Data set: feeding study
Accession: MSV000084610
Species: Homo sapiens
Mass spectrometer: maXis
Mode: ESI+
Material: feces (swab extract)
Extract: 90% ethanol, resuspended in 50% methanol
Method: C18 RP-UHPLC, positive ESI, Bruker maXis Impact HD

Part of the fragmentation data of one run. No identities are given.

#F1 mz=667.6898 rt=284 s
73.0228 -> 114
80.0484 -> 138
87.0372 -> 129
89.0529 -> 627
102.0598 -> 333
117.0817 -> 58
124.0712 -> 332
131.0598 -> 57
133.0758 -> 1000
134.0791 -> 64
146.0827 -> 165
155.0873 -> 145
177.0990 -> 420
221.1212 -> 68

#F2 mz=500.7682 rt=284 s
73.0228 -> 412
80.0483 -> 221
87.0375 -> 185
89.0528 -> 974
102.0599 -> 453
111.0648 -> 52
124.0713 -> 274
131.0600 -> 44
133.0759 -> 1000
134.0794 -> 55
146.0827 -> 109
155.0875 -> 58
177.0990 -> 322
221.1215 -> 43

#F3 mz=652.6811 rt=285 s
73.0227 -> 111
80.0483 -> 136
87.0375 -> 158
89.0529 -> 640
102.0598 -> 371
111.0647 -> 59
124.0712 -> 365
131.0607 -> 54
133.0757 -> 1000
134.0790 -> 61
146.0827 -> 156
155.0875 -> 133
177.0992 -> 400
221.1221 -> 75

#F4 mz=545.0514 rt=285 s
73.0241 -> 317
80.0498 -> 184
87.0388 -> 163
89.0544 -> 885
102.0615 -> 409
117.0842 -> 44
124.0734 -> 345
131.0624 -> 54
133.0782 -> 1000
134.0816 -> 72
146.0853 -> 132
155.0902 -> 84
177.1019 -> 341
221.1259 -> 54

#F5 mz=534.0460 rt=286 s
73.0240 -> 293
80.0497 -> 189
87.0389 -> 162
89.0544 -> 841
102.0614 -> 398
111.0663 -> 43
124.0733 -> 340
131.0625 -> 63
133.0781 -> 1000
134.0811 -> 71
146.0851 -> 121
155.0899 -> 74
177.1021 -> 345
221.1259 -> 41

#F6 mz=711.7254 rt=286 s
73.0240 -> 101
80.0496 -> 119
87.0390 -> 114
89.0543 -> 540
102.0615 -> 314
117.0836 -> 59
124.0733 -> 329
131.0621 -> 66
133.0781 -> 1000
134.0815 -> 62
146.0852 -> 159
155.0900 -> 146
177.1018 -> 450
221.1255 -> 82

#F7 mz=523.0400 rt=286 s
73.0240 -> 346
80.0498 -> 232
87.0385 -> 214
89.0545 -> 924
90.0576 -> 51
102.0615 -> 406
111.0666 -> 48
124.0732 -> 347
133.0781 -> 1000
134.0822 -> 82
146.0856 -> 96
155.0908 -> 71
177.1018 -> 343
221.1261 -> 49

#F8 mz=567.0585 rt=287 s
73.0234 -> 259
80.0490 -> 179
87.0381 -> 161
89.0536 -> 816
102.0607 -> 388
117.0829 -> 44
124.0723 -> 354
131.0614 -> 55
133.0769 -> 1000
134.0803 -> 66
146.0841 -> 128
155.0886 -> 91
177.1005 -> 338
221.1244 -> 48

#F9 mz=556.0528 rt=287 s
73.0235 -> 265
80.0490 -> 192
87.0383 -> 160
89.0536 -> 800
102.0605 -> 414
111.0653 -> 47
124.0722 -> 357
131.0613 -> 54
133.0769 -> 1000
134.0801 -> 67
146.0838 -> 132
155.0886 -> 77
177.1005 -> 336
221.1242 -> 56

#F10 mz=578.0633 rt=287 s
73.0234 -> 227
80.0490 -> 168
87.0381 -> 156
89.0536 -> 749
102.0606 -> 398
117.0831 -> 42
124.0722 -> 374
131.0612 -> 61
133.0769 -> 1000
134.0803 -> 66
146.0839 -> 146
155.0887 -> 98
177.1005 -> 348
221.1241 -> 48

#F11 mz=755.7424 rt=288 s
73.0233 -> 85
80.0490 -> 99
87.0382 -> 122
89.0535 -> 511
102.0606 -> 261
117.0829 -> 60
124.0723 -> 332
131.0612 -> 76
133.0770 -> 1000
134.0802 -> 77
146.0842 -> 183
155.0886 -> 159
177.1005 -> 417
221.1238 -> 91

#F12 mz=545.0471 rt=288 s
73.0234 -> 286
80.0489 -> 228
87.0383 -> 169
89.0536 -> 878
102.0608 -> 434
124.0722 -> 365
131.0608 -> 55
133.0767 -> 1000
134.0802 -> 75
146.0839 -> 116
155.0885 -> 73
177.1001 -> 294
299.1562 -> 491
300.1608 -> 71

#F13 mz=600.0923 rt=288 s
73.0253 -> 226
80.0512 -> 185
87.0405 -> 172
89.0560 -> 770
102.0634 -> 403
117.0861 -> 52
124.0755 -> 382
131.0650 -> 64
133.0805 -> 1000
134.0840 -> 66
146.0880 -> 149
155.0929 -> 103
177.1052 -> 366
221.1302 -> 49

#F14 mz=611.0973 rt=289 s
73.0254 -> 187
80.0512 -> 161
87.0405 -> 144
89.0560 -> 672
102.0634 -> 380
117.0861 -> 50
124.0756 -> 375
131.0649 -> 60
133.0805 -> 1000
134.0840 -> 67
146.0879 -> 159
155.0930 -> 109
177.1052 -> 369
221.1298 -> 55

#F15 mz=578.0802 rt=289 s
73.0253 -> 240
80.0511 -> 187
87.0405 -> 169
89.0560 -> 780
90.0593 -> 43
102.0634 -> 413
117.0860 -> 50
124.0755 -> 374
131.0647 -> 57
133.0806 -> 1000
134.0837 -> 56
146.0876 -> 147
155.0930 -> 101
177.1053 -> 344

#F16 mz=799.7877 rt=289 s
73.0253 -> 65
80.0513 -> 95
87.0406 -> 130
89.0560 -> 520
102.0632 -> 278
117.0865 -> 68
124.0756 -> 305
131.0652 -> 70
133.0805 -> 1000
146.0878 -> 190
155.0928 -> 166
175.0894 -> 66
177.1051 -> 441
221.1295 -> 89

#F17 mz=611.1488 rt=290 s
73.0314 -> 193
80.0579 -> 168
87.0476 -> 154
89.0633 -> 717
102.0717 -> 410
111.0775 -> 50
117.0957 -> 50
124.0857 -> 384
131.0755 -> 56
133.0914 -> 1000
134.0947 -> 66
146.0998 -> 162
155.1056 -> 116
177.1197 -> 354

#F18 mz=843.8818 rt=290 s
80.0576 -> 80
87.0476 -> 137
89.0634 -> 483
102.0717 -> 235
117.0957 -> 74
124.0857 -> 300
131.0755 -> 84
133.0914 -> 1000
146.0999 -> 194
155.1055 -> 165
168.1139 -> 71
175.1038 -> 80
177.1196 -> 484
221.1481 -> 104

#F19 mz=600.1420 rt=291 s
73.0315 -> 197
80.0577 -> 180
87.0475 -> 153
89.0632 -> 716
102.0719 -> 398
111.0771 -> 50
124.0859 -> 399
131.0753 -> 46
133.0915 -> 1000
134.0948 -> 48
146.0998 -> 169
155.1050 -> 99
177.1196 -> 335
221.1472 -> 49

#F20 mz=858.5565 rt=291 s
80.0578 -> 70
87.0475 -> 116
89.0633 -> 483
102.0717 -> 229
124.0857 -> 313
131.0756 -> 82
133.0913 -> 1000
134.0949 -> 70
146.0998 -> 187
155.1057 -> 167
168.1142 -> 77
175.1035 -> 75
177.1198 -> 448
221.1479 -> 116

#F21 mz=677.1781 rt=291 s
73.0300 -> 157
80.0562 -> 150
87.0459 -> 156
89.0616 -> 645
102.0697 -> 366
117.0938 -> 59
124.0834 -> 390
131.0731 -> 66
133.0889 -> 1000
134.0925 -> 68
146.0971 -> 182
155.1026 -> 127
177.1163 -> 379
221.1436 -> 63

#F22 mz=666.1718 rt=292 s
73.0300 -> 155
80.0563 -> 153
87.0459 -> 152
89.0616 -> 663
102.0698 -> 368
117.0934 -> 61
124.0835 -> 408
131.0731 -> 62
133.0889 -> 1000
134.0924 -> 74
146.0971 -> 184
155.1028 -> 126
177.1163 -> 388
221.1441 -> 65

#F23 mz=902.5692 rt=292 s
87.0460 -> 133
89.0616 -> 483
102.0698 -> 219
117.0936 -> 78
124.0833 -> 292
131.0731 -> 89
133.0889 -> 1000
146.0972 -> 195
155.1026 -> 160
168.1109 -> 82
175.1003 -> 79
177.1163 -> 501
199.1300 -> 74
221.1438 -> 128

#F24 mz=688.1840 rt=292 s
73.0300 -> 138
80.0563 -> 135
87.0460 -> 139
89.0617 -> 616
102.0698 -> 368
117.0934 -> 58
124.0834 -> 383
131.0732 -> 66
133.0889 -> 1000
134.0921 -> 68
146.0970 -> 185
155.1026 -> 140
177.1163 -> 380
221.1439 -> 66

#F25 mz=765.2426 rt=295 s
73.0308 -> 114
80.0572 -> 115
87.0470 -> 152
89.0627 -> 583
102.0710 -> 329
117.0951 -> 68
124.0849 -> 381
131.0748 -> 75
133.0905 -> 1000
134.0942 -> 70
146.0988 -> 207
155.1045 -> 146
177.1185 -> 419
221.1465 -> 81

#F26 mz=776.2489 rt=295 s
73.0308 -> 100
80.0573 -> 118
87.0471 -> 150
89.0627 -> 555
102.0710 -> 320
117.0949 -> 69
124.0849 -> 394
131.0748 -> 81
133.0905 -> 1000
146.0989 -> 220
155.1046 -> 153
168.1129 -> 73
177.1185 -> 444
221.1465 -> 88

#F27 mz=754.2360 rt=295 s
73.0309 -> 113
80.0571 -> 120
87.0471 -> 149
89.0627 -> 569
102.0710 -> 358
117.0950 -> 64
124.0848 -> 406
131.0749 -> 76
133.0905 -> 1000
146.0989 -> 213
155.1044 -> 151
168.1127 -> 67
177.1186 -> 424
221.1464 -> 83

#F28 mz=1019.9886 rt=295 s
87.0469 -> 131
89.0626 -> 455
102.0711 -> 173
117.0950 -> 83
124.0849 -> 258
131.0747 -> 101
133.0905 -> 1000
146.0988 -> 201
155.1048 -> 149
168.1129 -> 94
175.1027 -> 102
177.1185 -> 545
199.1327 -> 83
221.1466 -> 156

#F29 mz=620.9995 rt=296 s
73.0309 -> 206
80.0572 -> 172
87.0471 -> 158
89.0627 -> 695
102.0711 -> 408
117.0947 -> 51
124.0849 -> 431
131.0746 -> 58
133.0905 -> 1000
134.0940 -> 59
146.0988 -> 165
155.1046 -> 117
177.1183 -> 347
221.1464 -> 45

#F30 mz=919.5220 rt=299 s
80.0512 -> 86
87.0405 -> 156
89.0560 -> 516
102.0633 -> 256
117.0861 -> 89
124.0754 -> 344
131.0649 -> 95
133.0804 -> 1000
146.0879 -> 236
155.0930 -> 144
168.1002 -> 97
175.0895 -> 87
177.1052 -> 498
221.1297 -> 124

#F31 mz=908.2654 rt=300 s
80.0511 -> 76
87.0403 -> 142
89.0560 -> 480
102.0632 -> 245
117.0860 -> 86
124.0756 -> 338
131.0651 -> 83
133.0804 -> 1000
146.0879 -> 241
155.0930 -> 153
168.1003 -> 97
175.0895 -> 82
177.1051 -> 505
221.1298 -> 124

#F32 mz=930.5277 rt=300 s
80.0512 -> 75
87.0404 -> 143
89.0560 -> 486
102.0633 -> 248
117.0861 -> 89
124.0755 -> 337
131.0651 -> 91
133.0805 -> 1000
146.0879 -> 239
155.0930 -> 148
168.1001 -> 100
175.0895 -> 83
177.1051 -> 497
221.1298 -> 128

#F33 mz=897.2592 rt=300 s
80.0512 -> 77
87.0403 -> 142
89.0560 -> 483
102.0632 -> 248
117.0861 -> 86
124.0755 -> 338
131.0647 -> 91
133.0804 -> 1000
146.0879 -> 238
155.0930 -> 146
168.1001 -> 92
175.0893 -> 84
177.1050 -> 497
221.1295 -> 124

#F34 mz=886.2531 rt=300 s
80.0511 -> 81
87.0404 -> 143
89.0560 -> 488
102.0633 -> 275
117.0863 -> 82
124.0755 -> 353
131.0649 -> 86
133.0805 -> 1000
146.0879 -> 256
155.0929 -> 164
168.1002 -> 103
175.0893 -> 80
177.1052 -> 496
221.1296 -> 117

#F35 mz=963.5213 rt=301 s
80.0490 -> 66
87.0381 -> 141
89.0536 -> 451
102.0607 -> 225
117.0832 -> 83
124.0723 -> 315
131.0613 -> 94
133.0770 -> 1000
146.0840 -> 228
155.0888 -> 146
168.0959 -> 106
175.0847 -> 94
177.1004 -> 511
221.1237 -> 144

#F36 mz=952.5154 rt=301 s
87.0381 -> 134
89.0536 -> 470
102.0606 -> 222
117.0830 -> 82
124.0721 -> 315
131.0614 -> 94
133.0769 -> 1000
146.0838 -> 227
155.0887 -> 145
168.0957 -> 109
175.0847 -> 96
177.1003 -> 524
199.1121 -> 74
221.1240 -> 135

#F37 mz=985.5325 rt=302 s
80.0489 -> 69
87.0381 -> 143
89.0536 -> 452
102.0606 -> 202
117.0829 -> 92
124.0722 -> 300
131.0613 -> 98
133.0769 -> 1000
146.0840 -> 228
155.0887 -> 145
168.0957 -> 108
175.0849 -> 101
177.1003 -> 502
221.1238 -> 140

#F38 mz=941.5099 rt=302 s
80.0489 -> 81
87.0381 -> 140
89.0536 -> 484
102.0606 -> 236
117.0830 -> 78
124.0721 -> 319
131.0614 -> 91
133.0770 -> 1000
146.0841 -> 233
155.0886 -> 140
168.0959 -> 101
175.0850 -> 87
177.1006 -> 500
221.1237 -> 124

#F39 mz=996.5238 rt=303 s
80.0477 -> 70
87.0367 -> 141
89.0522 -> 501
102.0589 -> 210
117.0811 -> 94
124.0703 -> 289
131.0593 -> 99
133.0749 -> 1000
146.0817 -> 220
155.0864 -> 134
168.0931 -> 107
175.0821 -> 95
177.0977 -> 506
221.1204 -> 134

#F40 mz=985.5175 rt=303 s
87.0366 -> 138
89.0522 -> 465
102.0591 -> 219
117.0812 -> 92
124.0703 -> 308
131.0593 -> 91
133.0749 -> 1000
146.0818 -> 221
155.0863 -> 127
168.0931 -> 105
175.0823 -> 96
177.0977 -> 513
199.1086 -> 72
221.1205 -> 144

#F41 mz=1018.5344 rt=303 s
87.0368 -> 142
89.0522 -> 458
102.0592 -> 190
117.0810 -> 95
124.0704 -> 274
131.0593 -> 107
133.0748 -> 1000
146.0817 -> 226
155.0862 -> 114
168.0931 -> 112
175.0817 -> 97
177.0977 -> 527
199.1085 -> 66
221.1203 -> 157

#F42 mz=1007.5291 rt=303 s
87.0365 -> 140
89.0523 -> 452
102.0591 -> 202
117.0812 -> 94
124.0703 -> 283
131.0594 -> 93
133.0748 -> 1000
146.0817 -> 224
155.0862 -> 130
168.0933 -> 111
175.0819 -> 105
177.0977 -> 537
199.1093 -> 68
221.1202 -> 157

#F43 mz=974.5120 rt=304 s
80.0478 -> 75
87.0368 -> 163
89.0522 -> 483
102.0589 -> 217
117.0812 -> 92
124.0704 -> 309
131.0597 -> 102
133.0749 -> 1000
146.0818 -> 224
155.0863 -> 146
168.0935 -> 111
175.0822 -> 85
177.0977 -> 517
221.1204 -> 151

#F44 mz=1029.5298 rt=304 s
87.0358 -> 162
89.0513 -> 514
102.0579 -> 194
117.0799 -> 94
124.0690 -> 257
131.0579 -> 97
133.0735 -> 1000
146.0801 -> 215
155.0844 -> 124
168.0913 -> 105
175.0798 -> 98
177.0958 -> 527
199.1075 -> 65
221.1179 -> 149

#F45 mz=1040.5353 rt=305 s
87.0361 -> 139
89.0513 -> 488
102.0579 -> 181
113.0492 -> 69
117.0800 -> 94
124.0691 -> 249
131.0580 -> 111
133.0736 -> 1000
146.0800 -> 189
155.0844 -> 124
168.0916 -> 94
175.0804 -> 102
177.0959 -> 559
221.1181 -> 162

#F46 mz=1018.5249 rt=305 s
87.0359 -> 147
89.0513 -> 498
102.0579 -> 167
117.0800 -> 83
124.0694 -> 277
131.0577 -> 99
133.0735 -> 1000
146.0802 -> 239
155.0851 -> 110
168.0918 -> 95
175.0799 -> 103
177.0958 -> 554
199.1071 -> 65
221.1185 -> 147

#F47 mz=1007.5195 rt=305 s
87.0359 -> 133
89.0514 -> 479
102.0578 -> 187
117.0799 -> 92
124.0693 -> 315
131.0579 -> 114
133.0734 -> 1000
144.0637 -> 70
146.0804 -> 195
155.0842 -> 118
168.0916 -> 104
175.0801 -> 90
177.0959 -> 505
221.1178 -> 151

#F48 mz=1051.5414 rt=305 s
87.0359 -> 144
89.0513 -> 497
102.0583 -> 151
117.0795 -> 105
124.0689 -> 230
131.0577 -> 118
133.0734 -> 1000
146.0801 -> 193
155.0842 -> 112
166.0746 -> 98
168.0919 -> 99
175.0800 -> 124
177.0959 -> 523
221.1180 -> 157

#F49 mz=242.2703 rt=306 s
100.1062 -> 245
130.1515 -> 93
142.1509 -> 1000
143.1541 -> 84
184.1957 -> 209
186.2111 -> 381
242.2708 -> 896

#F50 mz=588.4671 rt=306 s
73.0241 -> 271
80.0499 -> 207
87.0388 -> 191
89.0544 -> 768
102.0616 -> 458
117.0840 -> 56
124.0734 -> 441
131.0624 -> 62
133.0783 -> 1000
146.0854 -> 175
155.0902 -> 90
177.1021 -> 368
221.1259 -> 57
301.1378 -> 58

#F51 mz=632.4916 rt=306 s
73.0241 -> 219
80.0498 -> 174
87.0389 -> 172
89.0545 -> 676
102.0616 -> 450
124.0734 -> 447
131.0624 -> 71
133.0782 -> 1000
134.0816 -> 68
146.0854 -> 204
155.0905 -> 106
177.1022 -> 387
221.1263 -> 64
223.1318 -> 89

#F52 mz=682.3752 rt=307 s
73.0240 -> 168
80.0498 -> 134
87.0391 -> 192
89.0544 -> 699
102.0617 -> 407
117.0841 -> 72
124.0733 -> 421
131.0630 -> 81
133.0782 -> 1000
144.0689 -> 77
146.0855 -> 206
155.0903 -> 118
177.1021 -> 438
221.1257 -> 89

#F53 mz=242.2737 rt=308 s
100.1076 -> 254
128.1379 -> 43
130.1534 -> 94
142.1528 -> 1000
143.1561 -> 83
184.1980 -> 188
186.2137 -> 365
242.2740 -> 806

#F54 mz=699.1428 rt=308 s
73.0253 -> 135
80.0509 -> 130
87.0401 -> 153
89.0557 -> 564
102.0630 -> 321
124.0753 -> 396
133.0801 -> 1000
144.0707 -> 91
146.0874 -> 236
155.0927 -> 97
166.0829 -> 82
168.0996 -> 78
177.1046 -> 443
221.1290 -> 111

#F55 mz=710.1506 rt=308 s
73.0252 -> 123
80.0509 -> 129
87.0402 -> 148
89.0557 -> 582
102.0630 -> 348
124.0753 -> 388
133.0801 -> 1000
144.0712 -> 87
146.0874 -> 215
155.0927 -> 120
166.0829 -> 83
168.0997 -> 93
177.1043 -> 427
221.1290 -> 112

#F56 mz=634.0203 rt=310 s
73.0249 -> 236
80.0507 -> 185
87.0397 -> 196
89.0552 -> 708
102.0625 -> 410
124.0745 -> 432
131.0636 -> 72
133.0792 -> 1000
134.0823 -> 61
146.0862 -> 200
155.0914 -> 105
168.0985 -> 63
177.1037 -> 403
221.1275 -> 89

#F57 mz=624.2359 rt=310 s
73.0247 -> 220
80.0506 -> 170
87.0398 -> 165
89.0553 -> 675
102.0623 -> 427
117.0848 -> 65
124.0745 -> 443
133.0793 -> 1000
134.0821 -> 66
146.0865 -> 209
155.0913 -> 107
177.1035 -> 407
221.1282 -> 78
621.9990 -> 248

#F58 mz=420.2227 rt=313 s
130.0630 -> 606
164.0674 -> 42
166.0838 -> 315
168.0993 -> 203
180.0992 -> 216
277.1263 -> 46
295.1406 -> 1000
296.1440 -> 236

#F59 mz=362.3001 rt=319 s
91.0526 -> 480
92.0559 -> 35
270.2389 -> 770
271.2421 -> 117
362.3004 -> 1000

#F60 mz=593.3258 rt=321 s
89.0582 -> 53
124.0751 -> 80
133.0839 -> 61
180.0994 -> 1000
181.1026 -> 106
303.1664 -> 534
304.1695 -> 107
343.1617 -> 139
344.1677 -> 104
468.2428 -> 103
